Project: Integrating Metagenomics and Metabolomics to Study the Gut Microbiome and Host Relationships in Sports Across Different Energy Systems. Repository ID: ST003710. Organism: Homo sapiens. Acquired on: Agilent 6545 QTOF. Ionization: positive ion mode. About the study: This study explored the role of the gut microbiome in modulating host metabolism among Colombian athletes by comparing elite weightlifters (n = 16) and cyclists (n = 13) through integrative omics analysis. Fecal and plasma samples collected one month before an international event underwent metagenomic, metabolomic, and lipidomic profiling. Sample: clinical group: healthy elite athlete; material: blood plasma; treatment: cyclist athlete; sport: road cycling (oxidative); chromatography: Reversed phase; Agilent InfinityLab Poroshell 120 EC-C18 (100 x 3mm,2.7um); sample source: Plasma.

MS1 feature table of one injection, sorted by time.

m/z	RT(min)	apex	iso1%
359.207	13.17	1.2e3	-
441.322	13.19	3.7e3	36
414.322	13.19	2.5e3	-
636.398	13.19	1.2e3	-
556.443	13.20	6.8e3	31
316.025	13.20	2.0e3	-
927.637	13.20	1.4e3	-
812.512	13.22	6.3e3	98
580.291	13.22	6.2e3	50
869.373	13.22	6.1e3	49
797.038	13.22	6.1e3	81
125.000	13.22	6.1e3	-
1070.216	13.22	5.9e3	-
543.344	13.22	5.7e3	49
314.030	13.22	4.6e3	-
535.355	13.22	4.6e3	63
641.451	13.22	4.0e3	40
606.286	13.22	3.5e3	-
566.340	13.22	3.4e3	48
1091.700	13.22	3.1e3	82
808.033	13.22	3.1e3	-
825.005	13.22	2.9e3	100
844.493	13.22	1.9e3	-
842.988	13.22	1.7e3	106
942.618	13.22	1.3e3	168
623.292	13.24	7.7e3	51
550.830	13.24	7.4e3	69
550.387	13.24	5.0e3	50
619.296	13.24	5.0e3	46
258.110	13.24	4.6e3	-
805.027	13.24	3.2e3	-
681.430	13.24	2.2e3	82
932.114	13.24	1.8e3	62
931.113	13.24	1.4e3	-
607.290	13.25	2.9e3	38
592.347	13.25	2.9e3	46
608.324	13.25	2.6e3	40
762.556	13.25	2.0e3	-
891.354	13.25	1.9e3	51
616.267	13.25	1.8e3	-
563.822	13.25	1.7e3	-
927.135	13.25	1.7e3	-
680.430	13.25	1.6e3	-
614.339	13.25	1.4e3	-
487.281	13.27	6.4e3	-
600.468	13.27	5.1e3	-
941.608	13.27	1.9e3	-
613.261	13.27	1.8e3	-
926.138	13.27	1.3e3	-
618.266	13.27	1.2e3	-
646.279	13.29	7.7e3	38
776.573	13.29	2.7e3	56
662.253	13.29	1.9e3	-
431.393	13.29	1.3e3	-
644.495	13.30	4.4e3	40
796.527	13.30	4.3e3	-
592.470	13.30	2.0e3	-
118.967	13.30	1.8e3	-
866.530	13.34	1.3e3	-
768.476	13.34	1.3e3	-
149.046	13.34	1.2e3	-
281.051	13.35	3.0e3	-
487.341	13.35	1.3e3	-
285.335	13.35	1.3e3	-
346.010	13.35	1.2e3	-
486.379	13.37	2.6e3	-
689.525	13.37	1.9e3	-
341.288	13.37	1.6e3	-
421.332	13.37	1.5e3	-
299.259	13.37	1.3e3	-
820.602	13.39	2.2e3	-
634.496	13.39	1.2e3	-
336.327	13.40	7.1e3	-
376.320	13.40	3.8e3	-
93.956	13.40	2.0e3	-
561.488	13.42	1.3e3	-
224.128	13.43	4.1e3	20
583.324	13.43	2.7e3	-
809.646	13.43	2.4e3	-
585.375	13.43	1.5e3	-
71.086	13.43	1.4e3	-
117.935	13.43	1.2e3	-
468.441	13.45	5.4e3	28
386.382	13.45	2.3e3	-
601.476	13.45	2.1e3	-
719.534	13.45	1.3e3	-
811.559	13.47	1.7e3	-
150.027	13.47	1.6e3	-
907.500	13.47	1.6e3	-
121.072	13.47	1.5e3	-
158.154	13.47	1.4e3	-
703.605	13.47	1.2e3	-
219.174	13.48	2.7e3	-
105.034	13.48	2.2e3	-
463.342	13.48	1.7e3	-
888.501	13.48	1.3e3	-
311.202	13.50	2.8e3	-
503.335	13.50	2.2e3	-
279.093	13.50	1.8e3	-
114.091	13.50	1.6e3	-
81.070	13.50	1.6e3	-
675.509	13.50	1.4e3	-
95.086	13.52	3.9e3	-
688.521	13.52	3.6e3	-
572.369	13.52	3.6e3	37
97.065	13.52	3.2e3	-
157.122	13.52	2.5e3	-
167.107	13.52	2.5e3	-
203.128	13.52	1.9e3	-
355.070	13.52	1.8e3	-
690.561	13.52	1.8e3	-
429.320	13.52	1.2e3	-
287.222	13.53	3.0e3	-
97.101	13.53	2.4e3	-
245.175	13.53	1.7e3	-
131.086	13.53	1.6e3	-
736.522	13.53	1.6e3	-
788.669	13.55	1.7e3	-
861.499	13.55	1.4e3	-
140.069	13.55	1.2e3	-
644.496	13.57	5.1e3	-
228.232	13.57	4.9e3	-
505.350	13.57	4.8e3	-
282.279	13.57	2.9e3	-
450.319	13.57	2.4e3	-
383.205	13.57	2.1e3	-
692.494	13.58	2.1e3	-
833.588	13.58	1.9e3	-
199.169	13.60	5.0e3	-
716.519	13.60	1.3e3	-
600.469	13.62	4.8e3	43
310.206	13.62	2.2e3	-
485.383	13.62	1.9e3	-
274.180	13.62	1.3e3	-
551.467	13.62	1.2e3	-
552.403	13.63	5.5e3	28
648.469	13.63	2.2e3	-
344.316	13.63	1.9e3	-
580.918	13.63	1.3e3	-
575.276	13.63	1.3e3	-
795.643	13.63	1.3e3	-
556.443	13.65	6.9e3	29
579.220	13.65	2.3e3	-
574.265	13.65	2.0e3	-
754.573	13.65	1.6e3	-
715.575	13.65	1.4e3	-
177.112	13.65	1.4e3	-
531.365	13.67	1.8e3	-
413.268	13.67	1.2e3	-
532.375	13.68	4.3e3	42
580.416	13.68	2.5e3	-
921.455	13.68	2.0e3	-
75.954	13.68	1.3e3	-
512.415	13.70	7.7e3	-
617.475	13.70	2.1e3	-
530.358	13.70	1.9e3	-
521.421	13.72	7.3e3	-
558.404	13.72	4.0e3	71
101.060	13.72	1.8e3	-
141.113	13.72	1.8e3	-
747.605	13.72	1.7e3	-
773.653	13.72	1.6e3	-
560.416	13.72	1.6e3	-
468.391	13.73	7.8e3	24
399.326	13.73	5.0e3	-
425.215	13.73	4.8e3	-
129.018	13.73	4.5e3	-
111.008	13.73	2.5e3	-
139.003	13.73	2.3e3	-
451.363	13.73	2.2e3	-
718.558	13.73	1.5e3	-
725.558	13.73	1.5e3	-
122.054	13.73	1.5e3	-
396.457	13.73	1.5e3	-
800.536	13.73	1.4e3	-
678.528	13.73	1.2e3	-
325.180	13.75	7.7e3	21
407.337	13.75	4.4e3	-
339.271	13.75	2.8e3	-
163.075	13.75	2.2e3	-
87.937	13.75	2.0e3	-
788.558	13.75	1.7e3	-
158.154	13.75	1.7e3	-
767.621	13.75	1.4e3	-
361.223	13.75	1.3e3	-
424.364	13.76	5.8e3	28
319.299	13.76	4.1e3	-
479.371	13.76	2.8e3	-
123.117	13.76	2.0e3	-
341.267	13.76	1.7e3	-
132.102	13.76	1.4e3	-
516.389	13.76	1.4e3	-
410.348	13.76	1.3e3	-
538.388	13.78	7.8e3	36
363.311	13.78	7.2e3	24
536.391	13.78	4.2e3	70
772.616	13.78	3.0e3	-
568.457	13.78	2.9e3	-
297.241	13.78	2.6e3	-
559.473	13.78	1.6e3	-
